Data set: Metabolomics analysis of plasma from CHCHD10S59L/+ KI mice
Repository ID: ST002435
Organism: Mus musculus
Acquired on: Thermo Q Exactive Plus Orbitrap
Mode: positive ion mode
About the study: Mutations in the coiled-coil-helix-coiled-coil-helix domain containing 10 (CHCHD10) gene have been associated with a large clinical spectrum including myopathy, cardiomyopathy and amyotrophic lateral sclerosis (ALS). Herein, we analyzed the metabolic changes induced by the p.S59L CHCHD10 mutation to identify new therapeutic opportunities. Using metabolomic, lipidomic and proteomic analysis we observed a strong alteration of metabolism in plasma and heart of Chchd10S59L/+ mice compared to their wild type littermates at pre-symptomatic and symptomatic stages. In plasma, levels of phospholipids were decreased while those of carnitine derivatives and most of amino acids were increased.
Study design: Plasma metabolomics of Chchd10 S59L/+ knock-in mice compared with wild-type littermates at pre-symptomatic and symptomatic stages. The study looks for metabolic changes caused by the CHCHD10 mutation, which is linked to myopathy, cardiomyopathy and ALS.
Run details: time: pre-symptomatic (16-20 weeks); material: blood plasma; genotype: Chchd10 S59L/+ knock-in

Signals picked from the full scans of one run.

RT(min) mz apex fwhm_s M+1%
4.12 364.122 1.6e6 4 13
4.12 74.061 7.2e5 68 -
4.16 219.098 9.3e5 7 9
4.16 145.050 6.6e5 20 -
4.19 172.061 2.1e6 8 -
4.20 234.145 4.8e5 8 -
4.20 130.050 3.5e6 9 6
4.21 211.069 1.5e6 12 8
4.21 84.045 9.3e5 12 -
4.25 86.061 1.0e6 15 -
4.26 208.155 5.1e5 24 -
4.27 276.099 6.9e5 11 22
4.28 220.130 4.9e5 20 -
4.28 419.162 9.3e5 10 -
4.29 175.072 1.8e6 17 -
4.31 300.291 3.1e6 16 19
4.31 430.128 7.2e5 9 -
4.32 338.169 1.7e6 7 -
4.32 197.054 1.4e6 9 -
4.33 321.218 1.2e6 9 22
4.34 317.191 5.5e5 9 -
4.35 243.171 7.2e5 18 -
4.36 432.233 1.6e6 20 26
4.36 252.079 5.2e5 10 -
4.42 323.234 6.9e5 17 -
4.43 229.228 5.2e5 21 -
4.47 420.233 2.0e6 19 27
4.52 243.073 7.0e5 7 11
4.52 448.343 5.0e5 14 -
4.55 72.082 5.8e5 47 -
4.55 60.057 7.1e5 2 -
4.59 86.061 5.6e5 1 -
4.61 112.076 5.2e5 1 -
4.63 60.057 2.0e6 13 -
4.63 86.061 5.4e5 2 -
4.63 144.066 1.1e6 1 -
4.64 126.007 9.2e5 6 -
4.65 127.039 5.8e5 11 -
4.66 520.334 1.3e6 11 -
4.66 303.072 7.2e5 9 -
4.67 428.375 1.4e6 14 -
4.67 127.019 4.8e5 16 -
4.67 626.083 1.4e6 14 -
4.67 376.052 9.0e5 14 10
4.67 751.098 7.4e5 12 41
4.68 501.067 1.7e6 15 14
4.68 160.108 7.1e5 12 -
4.69 127.022 1.2e6 14 -
4.69 168.044 5.3e5 12 -
4.70 167.049 1.8e6 16 -
4.73 226.130 8.4e5 14 -
4.73 86.061 5.9e5 8 -
4.77 351.138 8.4e5 17 20
4.80 74.072 2.8e6 10 3
4.80 218.114 6.7e5 7 10
4.83 424.343 2.9e6 12 29
4.84 173.092 2.0e6 2 -
4.84 189.087 1.8e6 2 -
4.84 171.077 1.4e6 2 -
4.84 180.087 1.3e6 11 5
4.84 143.082 1.3e6 2 -
4.84 201.087 8.8e5 7 -
4.84 231.098 8.5e5 2 -
4.84 203.103 8.5e5 2 -
4.84 245.114 8.3e5 2 -
4.84 153.066 8.2e5 2 -
4.84 125.071 6.5e5 2 -
4.84 185.092 5.8e5 2 -
4.84 330.203 5.5e5 2 -
4.84 159.077 5.3e5 7 -
4.84 233.114 5.3e5 2 -
4.84 370.136 5.3e5 2 -
4.84 126.037 5.3e5 2 -
4.85 305.135 1.8e6 2 15
4.85 319.151 1.1e6 2 -
4.85 323.146 6.1e5 10 -
4.85 132.030 6.2e5 16 -
4.86 170.118 1.1e6 2 7
4.86 113.071 6.6e5 2 -
4.86 446.249 5.6e5 2 -
4.86 118.123 5.5e5 3 -
4.87 757.107 5.9e5 14 -
4.89 170.118 1.6e6 1 -
4.89 173.092 1.1e6 5 -
4.89 143.082 9.4e5 2 -
4.89 144.982 7.8e5 2 -
4.89 446.248 7.0e5 1 32
4.89 113.071 5.0e5 2 -
4.90 112.087 2.4e6 10 6
4.90 198.088 6.4e5 7 15
4.90 126.007 4.8e5 2 -
4.92 401.347 2.2e6 11 -
4.92 446.248 4.9e5 2 -
4.93 156.102 8.2e5 9 17
4.94 406.217 7.3e5 12 -
4.95 339.141 5.0e5 14 -
4.97 102.092 9.1e5 5 -
4.98 374.209 1.2e6 10 -
4.99 83.061 2.1e6 71 5
4.99 170.118 1.5e6 1 -
4.99 231.098 7.4e5 1 -
4.99 143.082 7.4e5 1 -
4.99 203.103 5.9e5 1 -
5.01 398.328 3.3e6 11 24
5.01 375.202 1.5e6 11 -
5.01 348.149 1.1e6 13 14
5.01 156.139 9.3e5 8 -
5.01 88.076 2.3e6 163 -
5.01 382.060 9.7e5 18 -
5.02 170.118 1.4e6 1 -
5.02 189.087 1.0e6 2 -
5.02 173.092 9.7e5 2 -
5.02 171.077 9.1e5 2 -
5.02 143.082 6.9e5 1 -
5.02 153.066 5.8e5 2 -
5.02 231.098 5.2e5 1 -
5.03 102.092 6.7e5 3 -
5.06 175.072 6.6e5 14 -
5.07 61.041 1.1e6 6 -
5.08 418.158 2.7e6 26 19
5.08 147.077 5.5e5 8 -
5.08 106.087 2.0e6 132 -
5.08 140.082 1.1e6 8 -
5.09 131.090 6.0e5 123 -
5.09 209.096 1.2e6 9 8
5.10 396.312 7.2e5 10 32
5.10 75.101 1.1e6 8 -
5.11 220.130 5.0e5 14 -
5.13 61.041 1.1e6 44 -
5.13 339.156 1.0e6 17 -
5.15 242.176 8.5e5 9 17
5.17 173.092 8.7e5 3 -
5.17 305.135 9.7e5 3 14
5.17 319.151 8.9e5 4 17
5.17 189.087 8.2e5 2 -
5.17 171.077 5.4e5 2 -
5.18 371.300 5.1e5 13 -
5.18 323.146 4.9e5 3 17
5.19 128.071 1.8e6 183 -
5.20 370.296 2.3e6 14 -
5.23 372.312 3.1e6 9 25
5.23 564.361 1.1e6 9 29
5.23 349.133 5.3e5 11 -
5.24 170.118 1.1e6 3 8
5.24 189.087 9.0e5 2 -
5.24 173.092 8.6e5 1 -
5.24 171.077 7.2e5 1 -
5.24 143.082 5.2e5 1 -
5.25 305.135 1.1e6 1 11
5.25 319.151 8.9e5 2 -
5.27 174.149 3.1e6 7 9
5.27 99.092 5.6e5 7 -
5.27 368.281 6.8e5 11 -
5.28 388.182 8.3e5 15 -
5.28 272.136 7.9e5 10 14
5.29 108.012 5.3e5 4 -
5.33 346.223 7.7e5 7 26
5.33 275.143 1.8e6 15 -
5.35 130.159 7.3e5 142 -
5.35 297.182 1.3e6 7 18
5.35 116.082 5.9e5 8 -
5.36 151.116 8.8e5 129 -
5.37 86.061 6.7e5 63 -
5.37 365.107 1.1e6 17 -
5.38 302.197 1.1e6 1 -
5.38 124.112 6.1e5 1 -
5.38 242.150 5.4e5 7 14
5.38 446.248 5.3e5 1 -
5.39 319.151 2.8e6 5 14
5.39 467.189 5.5e5 8 25
5.41 100.076 5.0e5 73 -
5.41 325.249 2.0e6 1 18
5.41 296.259 1.7e6 1 -
5.41 282.280 1.1e6 1 18
5.41 446.249 8.5e5 1 -
5.41 280.264 5.3e5 1 -
5.43 293.134 7.0e5 8 14
5.43 145.050 5.0e5 17 -
5.43 118.087 3.0e6 168 -
5.43 188.129 1.6e6 5 -
5.43 142.123 1.0e6 2 -
5.43 124.113 8.0e5 2 -
5.43 210.161 5.3e5 1 -
5.45 112.076 6.7e5 70 -
5.47 233.187 6.0e5 2 -
5.47 124.087 5.1e5 61 -
5.47 111.056 2.8e6 8 6
5.47 143.082 2.6e6 2 6
5.47 83.061 1.6e6 46 -
5.47 125.071 1.4e6 2 -
5.47 113.071 1.2e6 2 -
5.47 141.066 1.2e6 3 -
5.47 330.203 1.1e6 2 13
5.47 201.087 1.0e6 2 -
5.47 325.249 8.3e5 1 -
5.47 155.082 7.9e5 2 -
5.47 187.108 7.7e5 2 -
5.47 95.061 6.9e5 2 -
5.47 81.045 6.6e5 8 -
5.47 157.098 5.8e5 2 -
